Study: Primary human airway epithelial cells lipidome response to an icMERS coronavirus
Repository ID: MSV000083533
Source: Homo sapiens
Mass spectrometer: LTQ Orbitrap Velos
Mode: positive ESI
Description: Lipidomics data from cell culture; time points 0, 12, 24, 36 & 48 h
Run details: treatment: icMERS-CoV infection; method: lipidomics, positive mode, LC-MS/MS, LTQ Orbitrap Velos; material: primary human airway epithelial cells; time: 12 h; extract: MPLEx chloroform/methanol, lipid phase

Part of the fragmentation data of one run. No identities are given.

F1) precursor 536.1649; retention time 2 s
[149.0450,4480] [167.0556,1603] [221.0843,852] [223.0636,929] [239.0950,742] [281.0514,4802] [299.0620,10000] [344.9766,1941] [359.0286,1534] [415.0367,4338]

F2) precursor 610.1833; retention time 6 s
[149.0449,4292] [167.0556,1758] [221.0842,4958] [239.0948,3625] [281.0512,2527] [285.0096,10000] [299.0617,5356] [355.0697,9922] [400.9845,2385] [418.9951,1827]

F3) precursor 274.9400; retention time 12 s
[185.1292,1176] [190.0802,1141] [214.9161,4402] [217.2206,3594] [229.0778,1060] [233.0341,1088] [234.1242,2091] [242.9832,1136] [257.0593,10000] [258.0666,2485]

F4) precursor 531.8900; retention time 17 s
[373.8024,3274] [433.3636,3411] [451.0249,5303] [469.3286,9346] [473.3579,2839] [487.3743,3325] [497.3955,5122] [513.2476,8286] [514.1229,10000] [515.2095,5112]

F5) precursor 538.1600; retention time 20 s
[149.0449,7646] [151.0417,2316] [167.0556,2910] [281.0512,4373] [283.0487,5361] [299.0619,8750] [300.0626,4224] [301.0591,10000] [346.9738,2291] [417.0348,8120]

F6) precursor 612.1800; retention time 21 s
[149.0448,2216] [221.0845,2603] [239.0949,1788] [285.0098,2998] [287.0066,1807] [299.0617,2145] [301.0589,1688] [355.0701,6147] [356.0706,3799] [357.0679,10000]

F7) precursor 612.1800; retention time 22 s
[221.1391,319] [283.0698,602] [355.0978,5327] [356.0991,3657] [357.1096,10000] [372.2471,445] [373.1154,620] [579.3041,884] [594.6225,304] [595.3654,677]

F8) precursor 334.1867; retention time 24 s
[97.0298,2615] [101.0892,2303] [113.0884,2365] [141.0409,1122] [171.0253,1990] [289.1708,2842] [290.9477,1373] [299.1093,2100] [316.2758,5488] [317.2520,10000]

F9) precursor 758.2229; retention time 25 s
[149.0450,6025] [221.0841,3855] [225.0429,2844] [239.0949,2225] [281.0510,4868] [299.0616,10000] [341.0179,2732] [355.0701,3984] [359.0283,7505] [415.0365,5034]

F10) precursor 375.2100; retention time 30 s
[295.0677,3960] [298.1518,1344] [313.0267,1868] [317.0993,1329] [330.1219,3665] [332.1444,2856] [340.2080,1304] [357.0265,10000] [358.0136,3579] [359.1534,4243]

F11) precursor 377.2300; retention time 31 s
[272.2331,1096] [304.9845,1385] [314.2618,1823] [315.0153,980] [317.0753,1671] [333.1876,1019] [335.8095,1985] [341.3220,1449] [359.2329,10000] [360.1372,2859]

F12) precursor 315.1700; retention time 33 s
[117.0682,10000] [121.0854,547] [193.1951,1823] [195.1062,1064] [255.1994,240] [256.2108,218] [269.2444,248] [272.0197,373] [287.2249,244] [297.1563,2998]

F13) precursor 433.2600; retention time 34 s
[98.9843,10000] [208.9533,1910] [210.9501,2571] [320.9187,379] [322.9163,263] [433.2616,261]

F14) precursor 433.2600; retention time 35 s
[319.0000,1295] [320.9591,10000] [321.9472,1593] [323.0155,9922] [345.1071,1353] [373.1103,1364] [389.2839,1674] [397.1364,963] [415.1609,4421] [416.2457,2235]

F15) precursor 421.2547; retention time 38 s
[307.1349,1141] [359.1578,1611] [361.0630,3225] [375.3463,1350] [378.1719,1733] [379.8392,2106] [387.0682,1376] [393.4041,1205] [403.1009,10000] [404.1659,5303]

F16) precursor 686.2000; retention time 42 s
[149.0448,5010] [221.0842,3787] [225.0428,5142] [285.0088,3455] [341.0167,2847] [343.0155,3623] [357.0682,2791] [359.0291,7241] [360.0299,3701] [361.0257,10000]

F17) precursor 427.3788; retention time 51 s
[129.0446,848] [185.0721,1324] [251.1346,522] [269.1339,10000] [287.3055,1411] [297.2771,1255] [315.2501,3579] [339.1817,499] [367.1046,476] [409.1038,2104]

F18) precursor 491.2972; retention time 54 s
[244.0568,883] [351.2149,1630] [401.1111,1166] [403.2525,1813] [431.0249,2117] [447.2106,2201] [450.1050,930] [473.1532,10000] [474.1819,3867] [475.0855,1920]

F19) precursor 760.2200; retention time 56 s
[281.0496,9185] [282.0577,4663] [283.0209,5005] [357.1514,2087] [429.2590,3477] [430.2006,3342] [431.1515,3689] [503.2839,5093] [504.1974,1613] [505.1876,10000]

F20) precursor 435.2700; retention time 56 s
[98.9843,10000] [108.9048,392] [151.1470,455] [206.8867,471] [208.9526,1080] [210.9496,3591] [212.9470,1014] [235.2901,422] [244.7388,458] [343.2291,391]

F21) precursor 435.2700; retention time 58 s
[210.9739,898] [321.1127,4683] [322.9758,10000] [324.0488,856] [325.0722,4343] [326.2040,1011] [359.7639,1420] [391.2688,1870] [417.2397,4260] [418.2951,2466]

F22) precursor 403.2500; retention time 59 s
[267.3372,2190] [324.1719,1068] [329.1676,2340] [340.2461,1353] [343.2725,2260] [345.1654,1395] [359.2569,2020] [384.4240,1277] [385.3623,10000] [386.3065,3462]

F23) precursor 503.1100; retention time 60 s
[281.0298,10000] [340.8920,1192] [371.3802,1006] [405.2043,1294] [415.0755,2578] [443.1068,1437] [459.1645,896] [468.1905,898] [485.1350,5034] [486.1815,2190]

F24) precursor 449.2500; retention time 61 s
[377.1693,1588] [386.2755,2786] [389.2799,2834] [391.2473,2030] [404.9936,3059] [406.9562,1604] [414.3492,2128] [431.1936,9268] [432.1773,8208] [433.2167,10000]

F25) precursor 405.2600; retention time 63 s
[207.2133,1405] [342.3937,1963] [345.1957,3950] [349.2054,2471] [360.0526,1832] [361.0054,1641] [370.3011,1478] [387.1510,10000] [388.2176,5806] [396.4894,1414]

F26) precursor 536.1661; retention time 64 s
[149.0450,4375] [167.0556,1720] [221.0845,886] [223.0638,920] [281.0515,4705] [299.0621,10000] [341.0182,638] [344.9767,1851] [359.0288,1393] [415.0369,4143]

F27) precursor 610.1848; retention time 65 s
[149.0449,1431] [221.0844,2324] [239.0951,1844] [281.0515,1053] [285.0098,2791] [299.0620,2356] [355.0702,10000] [400.9850,983] [415.0369,956] [418.9955,844]

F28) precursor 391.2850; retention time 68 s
[113.1152,3533] [148.9783,9805] [166.9719,1837] [261.0555,2461] [279.0737,10000] [314.2312,354] [333.9497,285] [347.0892,289] [373.0588,2175] [374.1946,1405]

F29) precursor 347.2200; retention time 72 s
[271.1304,1267] [274.2292,1210] [287.1251,3293] [301.1400,1345] [302.2428,1616] [303.1906,1798] [311.2975,1141] [315.2506,1278] [329.1272,10000] [330.2285,5210]

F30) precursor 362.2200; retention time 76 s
[145.1332,1383] [185.1223,1274] [223.1619,1565] [275.1455,1859] [302.1836,2277] [303.0162,1421] [317.1082,2683] [327.1043,6055] [344.1400,6118] [345.1574,10000]

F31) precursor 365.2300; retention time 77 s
[122.9923,1289] [305.3186,5239] [307.2304,1338] [319.2341,1284] [320.8481,2371] [323.3636,1990] [324.2213,1310] [329.2303,2111] [347.2956,10000] [348.1089,2825]

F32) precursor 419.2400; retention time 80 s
[117.1351,4893] [127.1254,5771] [193.2173,3223] [221.1912,3589] [275.2227,8125] [293.2808,2399] [297.2397,10000] [359.0110,4124] [401.1429,7051] [402.1203,3176]

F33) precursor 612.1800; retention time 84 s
[149.0448,2194] [221.0844,2874] [239.0948,1823] [285.0095,2451] [287.0067,2080] [299.0622,1851] [301.0594,1483] [355.0699,6494] [356.0704,3604] [357.0676,10000]

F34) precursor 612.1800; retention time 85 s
[221.0165,542] [281.0967,336] [283.0670,366] [355.0720,6885] [356.0807,4485] [357.0608,10000] [373.1944,909] [579.1148,1368] [594.5627,645] [595.3324,743]

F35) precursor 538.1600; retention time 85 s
[149.0449,7314] [167.0557,2610] [281.0511,3987] [282.0514,2125] [283.0485,5054] [299.0619,8931] [300.0623,3777] [301.0591,10000] [346.9742,2498] [417.0350,7598]

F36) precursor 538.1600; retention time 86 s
[281.1070,890] [282.1432,219] [283.0678,1261] [504.0281,253] [505.2497,3254] [519.5623,214] [521.1689,10000]

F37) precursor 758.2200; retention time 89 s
[149.0450,4070] [221.0844,2976] [225.0431,2202] [239.0948,2195] [281.0515,4990] [299.0622,10000] [355.0703,4084] [359.0290,6509] [415.0367,5840] [429.0891,3401]

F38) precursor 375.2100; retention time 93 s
[239.2168,3040] [287.1723,3350] [300.1168,1593] [313.0785,2617] [315.1389,1958] [329.3186,4126] [334.8527,1659] [339.3376,2117] [357.0905,10000] [358.2719,6099]

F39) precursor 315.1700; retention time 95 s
[117.0976,10000] [193.1320,1349] [195.2027,585] [207.2047,295] [255.1727,242] [297.2326,2874]

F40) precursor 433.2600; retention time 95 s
[98.9843,10000] [106.8942,221] [208.9531,2003] [210.9501,2478] [212.9476,315] [320.9179,466] [322.9177,309] [363.0276,228]

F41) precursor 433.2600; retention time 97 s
[211.2677,488] [319.0406,1022] [321.0209,10000] [322.0153,484] [322.9893,5942] [345.0831,994] [373.0858,980] [387.1866,500] [415.2460,3384] [416.2890,3396]

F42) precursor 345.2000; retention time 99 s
[228.9570,1622] [253.1371,1239] [267.2794,1122] [283.1197,1605] [284.9832,1179] [289.1982,1414] [309.1718,2825] [317.2792,2073] [327.1826,10000] [328.2415,4043]

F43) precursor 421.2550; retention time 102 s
[251.2746,652] [259.0962,677] [359.0228,900] [361.1967,1086] [375.3818,777] [377.3735,801] [386.2662,1212] [391.2411,752] [403.2512,10000] [404.3726,1583]

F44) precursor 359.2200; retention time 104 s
[239.2740,4463] [271.1549,2771] [282.2745,3040] [285.2109,2014] [297.1230,2561] [299.3284,5088] [317.8710,5459] [324.2571,2732] [341.2939,10000] [342.1786,6484]

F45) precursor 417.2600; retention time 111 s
[223.1773,1223] [329.0645,1074] [343.2119,1368] [354.7520,1813] [356.9411,1593] [373.1636,2162] [381.2914,2407] [382.2126,2539] [399.3127,10000] [400.2423,3347]

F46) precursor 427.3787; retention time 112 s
[128.9439,1509] [185.1565,2639] [203.1558,569] [269.1707,10000] [287.1823,2222] [297.2208,1252] [315.2809,4192] [391.3755,484] [409.2707,1409] [410.2347,705]

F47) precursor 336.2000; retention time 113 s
[111.0670,2229] [115.1020,2264] [123.0929,1885] [275.7215,3291] [277.0232,2264] [294.9590,2129] [300.2503,2202] [301.0468,3428] [318.2036,10000] [319.1889,8076]

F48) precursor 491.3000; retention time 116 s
[361.1097,3804] [401.2140,2146] [431.0599,2224] [432.1866,2664] [433.1761,2573] [447.0673,3689] [455.8970,6118] [472.8946,5244] [473.6858,10000] [474.5706,3750]

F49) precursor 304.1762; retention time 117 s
[89.0949,1145] [223.1801,1388] [229.2243,1879] [232.1699,1691] [241.1989,3611] [246.0679,1111] [262.9184,2808] [269.3365,2817] [286.1270,6338] [287.1772,10000]

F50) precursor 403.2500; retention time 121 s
[267.2644,7705] [326.6855,2930] [329.2195,4004] [342.9795,2954] [359.0808,2988] [361.3083,2537] [362.0322,5532] [384.6649,4097] [385.3531,10000] [386.1816,8989]

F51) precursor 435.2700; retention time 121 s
[98.9843,10000] [100.9886,408] [208.9535,966] [210.9503,3008] [212.9483,1040] [238.8798,352] [313.1308,386] [320.9202,437] [322.9164,517] [347.1907,354]

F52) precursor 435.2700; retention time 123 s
[321.1408,3313] [322.9314,10000] [324.9843,4255] [373.1367,1203] [393.7657,976] [399.7174,831] [417.2730,4531] [418.2940,1633] [424.1698,967] [425.9938,867]

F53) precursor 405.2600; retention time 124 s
[113.1201,1179] [231.1476,1240] [287.2091,1053] [301.2850,962] [317.2270,818] [345.0798,775] [349.2846,809] [363.9432,809] [387.2774,10000] [388.2460,6191]

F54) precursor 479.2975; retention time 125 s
[413.9468,1210] [418.7758,2303] [419.8625,1797] [421.1884,2983] [434.9259,1892] [437.1668,1362] [443.6778,1926] [460.8441,5742] [461.4922,10000] [462.2549,2617]

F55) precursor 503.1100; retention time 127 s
[280.9885,10000] [281.8537,776] [341.1013,1282] [415.0996,6953] [418.1076,938] [443.1754,2397] [456.0284,800] [459.9469,761] [484.8619,1949] [485.6502,3608]

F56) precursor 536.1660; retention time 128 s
[149.0450,4456] [167.0555,1649] [221.0844,900] [223.0637,1024] [239.0948,662] [281.0513,4768] [299.0620,10000] [344.9765,1853] [359.0287,1610] [415.0367,4202]

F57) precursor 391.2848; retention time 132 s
[71.0448,1163] [113.0731,3745] [148.9523,8521] [167.0673,2673] [167.9432,358] [261.1159,2795] [279.1166,10000] [347.0303,520] [373.2074,1277] [374.1521,586]

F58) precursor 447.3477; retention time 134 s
[141.0807,1312] [149.0430,210] [289.2371,1592] [307.2469,1433] [309.3143,310] [389.1652,236] [403.6687,273] [429.2970,1354] [430.2929,1390] [431.1180,10000]

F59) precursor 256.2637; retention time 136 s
[140.0843,816] [167.9642,1006] [196.9729,1208] [214.0583,932] [215.2449,2834] [215.9558,4124] [221.0594,1702] [238.1593,9390] [239.1711,10000] [256.2671,3545]

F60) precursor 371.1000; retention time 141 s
[129.0854,364] [147.0913,237] [241.1702,575] [259.2422,2703] [269.3152,314] [283.2080,233] [311.1693,233] [329.9412,294] [353.2487,1599] [355.0833,10000]

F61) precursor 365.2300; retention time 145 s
[266.9699,1083] [287.0763,1268] [293.2763,1289] [307.1671,1115] [309.0316,1943] [319.2490,1726] [337.1372,974] [343.8045,1125] [347.3027,10000] [348.2749,1385]

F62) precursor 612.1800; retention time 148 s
[149.0450,2000] [221.0841,2458] [239.0949,1870] [285.0098,2141] [287.0071,1553] [299.0622,1895] [355.0701,5947] [356.0706,3774] [357.0677,10000] [417.0349,1345]

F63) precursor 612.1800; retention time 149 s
[221.1267,422] [281.1587,487] [283.1596,352] [355.1102,5547] [356.1122,3394] [357.1091,10000] [371.2408,461] [373.2129,565] [579.2642,654] [595.2914,703]

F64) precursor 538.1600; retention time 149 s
[149.0449,6982] [151.0414,2258] [167.0555,2656] [281.0512,4482] [283.0486,4346] [299.0618,8950] [300.0624,4277] [301.0588,10000] [346.9742,2937] [417.0350,7095]

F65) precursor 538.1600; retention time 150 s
[281.0366,756] [282.0293,331] [283.0450,1006] [505.1378,3777] [520.3651,804] [521.1855,10000]

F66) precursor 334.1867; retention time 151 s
[99.0951,2025] [101.1278,3076] [115.1255,2479] [149.0633,1381] [171.1852,4363] [261.9731,1764] [271.2140,1826] [274.2281,1321] [316.1806,2639] [317.1898,10000]

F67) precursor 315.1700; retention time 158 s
[117.0296,10000] [121.0499,221] [193.0399,1057] [195.1097,654] [241.1605,314] [269.1422,438] [279.1361,272] [297.1111,3464] [298.2434,268]

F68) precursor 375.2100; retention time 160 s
[313.3002,817] [315.1199,980] [329.2437,1237] [330.1548,922] [331.1248,993] [339.0780,1144] [340.1893,1687] [343.2108,916] [357.1602,10000] [358.1718,4729]

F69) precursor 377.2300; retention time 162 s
[317.2544,1038] [331.2627,859] [332.2598,1428] [333.2235,870] [341.2117,880] [342.1574,1080] [345.1805,705] [359.1444,10000] [360.1299,3467] [368.3056,5342]

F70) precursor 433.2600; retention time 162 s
[98.9844,10000] [114.0912,684] [133.0863,261] [208.9534,1841] [210.9503,2449] [212.9469,384] [260.9926,228] [320.9199,597] [322.9156,289] [377.0878,391]

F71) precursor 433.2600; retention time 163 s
[321.0129,5391] [323.0708,3020] [377.1658,1489] [387.3305,1456] [388.2052,1378] [397.3501,1656] [415.2863,10000] [416.3134,6113] [424.1892,1526] [425.0551,2123]

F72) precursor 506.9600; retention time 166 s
[425.1264,2150] [443.3483,2643] [461.3914,2237] [462.3951,938] [471.2713,1459] [488.4703,3807] [489.2932,10000] [490.4344,1555] [498.1700,1157] [499.0252,1044]

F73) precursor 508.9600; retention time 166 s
[427.1880,1798] [445.2028,1967] [463.2296,1952] [464.3188,1777] [490.2750,4280] [491.2084,10000] [492.1024,2319] [497.2708,1481] [500.1422,1982] [500.9129,1012]

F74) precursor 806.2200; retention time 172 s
[621.6616,2844] [623.2822,429] [701.6760,731] [761.6147,436] [770.7002,1334] [771.3003,10000] [778.2555,501] [787.8201,723] [788.6534,2136] [789.3102,7012]

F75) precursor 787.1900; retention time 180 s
[184.0154,9419] [601.6123,4780] [602.6255,10000] [632.7202,1139] [633.8146,1450] [726.3876,1129] [768.6082,1112] [769.5062,9062] [770.4867,2764] [774.1414,878]

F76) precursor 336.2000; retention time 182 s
[97.0604,1776] [101.0634,1158] [115.1109,3115] [123.0148,1493] [169.0315,1205] [291.1462,3218] [300.2002,1902] [301.1882,2117] [318.2129,10000] [319.2257,8965]

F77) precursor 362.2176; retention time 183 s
[98.9897,1102] [113.0452,1117] [157.1243,1310] [232.1074,3831] [285.1150,995] [299.1162,1356] [317.1706,1082] [327.1964,2301] [344.2738,4324] [345.1895,10000]

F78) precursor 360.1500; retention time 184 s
[99.0573,378] [155.1135,372] [283.2360,412] [297.1781,881] [314.3442,286] [315.1679,2357] [324.3489,313] [325.1638,2269] [342.3061,1893] [343.2343,10000]

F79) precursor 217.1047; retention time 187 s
[98.0888,3867] [113.1425,3025] [155.0624,3381] [157.0888,2375] [172.2021,2654] [173.1130,4160] [187.1513,3967] [189.0871,2385] [199.1639,10000] [200.1854,1644]

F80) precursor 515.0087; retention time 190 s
[104.9924,3586] [186.9954,10000] [268.9986,5234]

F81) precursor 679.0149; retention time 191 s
[104.9923,1103] [186.9953,4299] [268.9985,10000]

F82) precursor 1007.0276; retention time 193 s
[679.1097,966] [761.1130,645] [841.5110,242] [842.5560,1244] [843.1843,10000] [924.4062,277] [925.1466,2262]

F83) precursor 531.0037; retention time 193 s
[104.9925,1632] [120.9874,240] [144.9849,2690] [186.9955,3169] [202.9693,223] [203.0655,489] [226.9881,10000] [268.9988,2228] [308.9913,230]

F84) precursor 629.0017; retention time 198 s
[383.3578,3400] [397.2833,3894] [483.3910,3170] [499.3299,7998] [541.1270,6095] [571.0402,5642] [585.0316,10000] [590.8324,3287] [611.4476,6007] [620.4843,3345]

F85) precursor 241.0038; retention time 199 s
[105.0876,1705] [133.0655,1620] [134.1220,1503] [135.1075,2283] [144.9787,1957] [158.9632,7134] [181.0953,2202] [209.0792,3311] [223.1123,9863] [226.9583,10000]

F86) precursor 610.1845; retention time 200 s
[149.0450,1569] [221.0845,2317] [239.0950,1694] [281.0513,1158] [285.0099,2654] [299.0620,2272] [355.0703,10000] [400.9851,928] [415.0367,1043] [418.9955,831]

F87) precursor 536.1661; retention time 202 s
[149.0449,4536] [167.0555,1680] [221.0842,958] [223.0637,903] [281.0512,4661] [299.0619,10000] [341.0178,667] [344.9764,2061] [359.0285,1538] [415.0366,4348]

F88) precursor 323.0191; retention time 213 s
[128.9097,558] [177.2107,950] [179.1234,1073] [210.9488,615] [221.0986,968] [263.1920,1716] [276.1182,621] [277.2803,749] [281.2175,627] [305.1964,10000]

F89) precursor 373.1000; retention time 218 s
[128.9531,561] [156.9487,417] [266.9973,202] [268.9947,492] [285.0089,1184] [286.0097,868] [287.0067,4900] [357.0675,10000]

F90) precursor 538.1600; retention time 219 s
[149.0448,7402] [151.0415,2148] [167.0554,2732] [281.0513,4675] [283.0484,4995] [299.0617,8755] [300.0625,4019] [301.0591,10000] [346.9740,2922] [417.0345,7441]

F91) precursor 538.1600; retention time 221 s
[281.0800,828] [282.1865,476] [283.0244,1048] [505.1351,3567] [520.2480,656] [521.1890,10000] [521.9673,225]

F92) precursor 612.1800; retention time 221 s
[149.0449,2208] [221.0844,2595] [239.0949,2075] [285.0099,2703] [287.0067,1698] [299.0620,1681] [301.0587,1938] [355.0700,5957] [356.0706,3999] [357.0677,10000]

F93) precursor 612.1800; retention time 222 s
[221.0883,373] [281.2094,343] [355.0993,6133] [356.1355,3506] [357.1003,10000] [372.2300,535] [373.1562,669] [579.2880,939] [594.1898,333] [595.3379,845]

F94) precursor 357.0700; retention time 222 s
[91.0576,76] [266.9987,84] [268.9972,276] [270.9778,77] [285.0098,1055] [286.0103,900] [287.0070,3582] [341.0405,123] [357.0677,10000]

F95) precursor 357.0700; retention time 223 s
[267.0978,1918] [268.0990,3318] [269.0691,10000] [338.3480,1101] [339.2689,6001] [340.2390,3115] [340.9778,1986] [348.1725,1451] [348.8482,9976] [357.0677,6509]

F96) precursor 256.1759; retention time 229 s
[111.0437,290] [123.1172,369] [141.1469,288] [156.1383,1204] [174.1490,10000] [196.1419,1108] [198.1101,366] [233.7839,295] [238.1408,387] [238.1805,320]

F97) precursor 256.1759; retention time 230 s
[141.0820,525] [174.1510,3403] [182.0982,713] [195.2048,1389] [196.2256,5176] [197.2021,814] [220.1140,554] [224.1542,1803] [238.1944,5996] [239.1879,10000]

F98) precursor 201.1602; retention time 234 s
[74.0572,10000] [102.0465,1866] [123.1105,1698] [138.1202,8447] [145.0661,1310] [156.0979,5898] [168.0936,3286] [171.1782,1313] [183.0885,1736] [184.0590,1484]

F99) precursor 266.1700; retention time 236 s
[137.1314,953] [178.0975,1040] [188.0991,744] [205.8399,2281] [220.0416,812] [224.1765,727] [238.1685,1057] [247.1797,1054] [248.2061,10000] [249.1433,2742]

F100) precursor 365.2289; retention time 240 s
[193.1227,837] [203.1132,839] [225.2588,948] [249.2562,1074] [287.2634,931] [305.1845,1367] [307.1929,1119] [322.9189,1052] [347.2095,10000] [348.2541,1934]
